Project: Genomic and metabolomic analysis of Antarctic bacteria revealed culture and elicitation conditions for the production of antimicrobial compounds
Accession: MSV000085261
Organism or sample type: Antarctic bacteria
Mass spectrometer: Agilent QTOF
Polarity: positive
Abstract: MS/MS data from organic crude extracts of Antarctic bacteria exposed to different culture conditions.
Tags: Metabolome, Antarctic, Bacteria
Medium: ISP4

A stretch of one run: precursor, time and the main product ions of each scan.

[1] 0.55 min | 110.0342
51.939 : 5%; 55.934 : 100%; 56.933 : 12%; 57.934 : 13%

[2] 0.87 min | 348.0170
51.940 : 29%; 97.936 : 20%; 98.909 : 100%; 102.993 : 55%; 106.961 : 30%; 108.036 : 26%; 127.866 : 60%; 142.898 : 26%; 205.965 : 52%; 227.004 : 49%

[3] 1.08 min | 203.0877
51.022 : 100%; 53.027 : 18%; 71.014 : 29%; 72.934 : 38%; 78.041 : 30%; 118.059 : 31%; 145.097 : 4%

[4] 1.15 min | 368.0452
135.016 : 82%; 135.994 : 39%; 149.029 : 56%; 160.989 : 100%; 161.997 : 82%; 174.990 : 39%; 179.951 : 59%; 188.000 : 70%; 206.965 : 39%; 214.985 : 50%

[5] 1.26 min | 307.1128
55.054 : 26%; 55.937 : 88%; 92.054 : 23%; 108.078 : 100%; 118.027 : 24%; 123.082 : 43%; 128.051 : 31%; 139.052 : 29%; 146.970 : 29%; 223.079 : 36%

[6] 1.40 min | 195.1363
51.013 : 28%; 53.028 : 4%; 55.007 : 19%; 57.044 : 4%; 65.030 : 17%; 75.010 : 4%; 77.027 : 100%; 78.032 : 23%; 89.029 : 16%; 91.042 : 9%

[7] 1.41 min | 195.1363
51.018 : 100%; 52.023 : 24%; 55.049 : 20%; 67.047 : 18%; 72.006 : 23%; 76.023 : 19%; 77.031 : 48%; 78.037 : 13%; 103.043 : 15%; 115.043 : 21%

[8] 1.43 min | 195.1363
50.009 : 18%; 51.017 : 82%; 53.033 : 33%; 55.047 : 19%; 77.029 : 100%; 78.038 : 20%; 91.043 : 21%; 128.042 : 17%; 139.038 : 20%; 167.052 : 17%

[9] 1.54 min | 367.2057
56.966 : 48%; 60.051 : 69%; 65.038 : 94%; 69.032 : 38%; 80.049 : 46%; 95.084 : 100%; 128.043 : 39%; 179.068 : 68%; 182.095 : 37%; 304.086 : 64%

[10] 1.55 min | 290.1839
55.041 : 39%; 63.008 : 7%; 64.003 : 10%; 77.019 : 10%; 79.034 : 5%; 90.012 : 100%; 91.016 : 6%; 91.031 : 6%; 117.015 : 8%; 145.006 : 7%

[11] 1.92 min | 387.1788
51.018 : 4%; 77.030 : 43%; 79.045 : 45%; 91.043 : 7%; 103.043 : 23%; 105.059 : 100%; 106.061 : 9%

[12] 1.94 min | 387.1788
51.018 : 7%; 77.031 : 54%; 78.034 : 3%; 79.046 : 41%; 80.049 : 4%; 91.044 : 4%; 103.043 : 30%; 104.048 : 5%; 105.059 : 100%; 106.062 : 12%

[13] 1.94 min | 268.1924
77.030 : 89%; 80.040 : 61%; 91.044 : 100%; 104.034 : 35%; 106.055 : 34%; 118.051 : 85%; 139.038 : 33%; 166.047 : 47%; 167.053 : 88%; 168.062 : 90%

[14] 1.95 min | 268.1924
65.032 : 49%; 77.030 : 49%; 91.032 : 22%; 91.045 : 23%; 93.046 : 23%; 117.045 : 27%; 118.054 : 72%; 130.050 : 30%; 167.054 : 100%; 168.061 : 66%

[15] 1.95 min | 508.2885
57.064 : 56%; 71.042 : 9%; 79.046 : 13%; 91.044 : 13%; 95.075 : 10%; 106.053 : 32%; 107.039 : 29%; 116.037 : 9%; 134.046 : 100%; 135.050 : 11%

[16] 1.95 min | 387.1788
69.025 : 3%; 77.031 : 38%; 78.033 : 4%; 79.046 : 32%; 91.045 : 8%; 103.043 : 27%; 104.050 : 3%; 105.059 : 100%; 106.062 : 7%

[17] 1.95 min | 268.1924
65.031 : 13%; 77.030 : 35%; 80.039 : 23%; 91.046 : 27%; 106.054 : 13%; 115.041 : 25%; 118.051 : 43%; 128.044 : 14%; 167.055 : 100%; 168.062 : 48%

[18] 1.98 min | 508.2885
55.047 : 20%; 57.063 : 47%; 67.047 : 17%; 79.045 : 35%; 91.043 : 15%; 106.053 : 45%; 107.037 : 51%; 116.036 : 23%; 134.046 : 100%; 135.047 : 14%

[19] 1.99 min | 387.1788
55.046 : 3%; 57.027 : 3%; 77.030 : 44%; 78.034 : 4%; 79.046 : 42%; 91.044 : 11%; 103.042 : 24%; 105.058 : 100%; 106.061 : 6%

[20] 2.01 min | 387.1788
57.027 : 3%; 77.030 : 70%; 78.035 : 4%; 79.045 : 46%; 91.043 : 15%; 93.059 : 7%; 103.043 : 22%; 105.058 : 100%; 106.062 : 10%; 166.042 : 4%

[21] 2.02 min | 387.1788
51.017 : 4%; 55.047 : 3%; 77.030 : 47%; 79.045 : 40%; 80.049 : 4%; 91.043 : 8%; 93.059 : 5%; 103.043 : 22%; 105.058 : 100%; 106.061 : 7%

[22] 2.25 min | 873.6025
94.039 : 15%; 295.229 : 8%; 319.213 : 6%; 647.500 : 6%; 677.534 : 8%; 678.520 : 6%; 735.480 : 6%; 855.570 : 18%; 856.581 : 14%; 873.597 : 100%

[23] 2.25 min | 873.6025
363.282 : 13%; 507.406 : 5%; 647.508 : 8%; 677.516 : 5%; 855.585 : 13%; 855.626 : 9%; 856.570 : 10%; 856.594 : 9%; 857.580 : 5%; 873.596 : 100%

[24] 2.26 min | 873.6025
167.098 : 7%; 235.156 : 6%; 236.170 : 6%; 278.200 : 7%; 449.367 : 6%; 521.410 : 6%; 570.288 : 6%; 855.579 : 22%; 856.575 : 6%; 873.597 : 100%

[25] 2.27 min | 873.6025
231.059 : 8%; 239.159 : 7%; 408.301 : 9%; 449.210 : 13%; 677.550 : 5%; 678.521 : 8%; 812.530 : 6%; 855.578 : 14%; 856.583 : 13%; 873.593 : 100%

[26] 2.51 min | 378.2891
55.054 : 31%; 93.056 : 29%; 107.058 : 38%; 119.060 : 10%; 167.073 : 100%; 168.078 : 61%; 169.082 : 10%; 183.093 : 8%; 184.097 : 68%; 195.090 : 13%

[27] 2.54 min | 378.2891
55.064 : 41%; 93.075 : 45%; 107.079 : 39%; 119.081 : 21%; 167.103 : 100%; 168.111 : 35%; 183.125 : 17%; 184.132 : 87%; 185.136 : 19%; 195.128 : 26%

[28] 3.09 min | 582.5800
55.064 : 6%; 57.079 : 100%; 60.051 : 6%; 70.077 : 53%; 71.096 : 34%; 73.039 : 7%; 81.083 : 8%; 85.113 : 9%; 88.090 : 59%; 95.100 : 11%
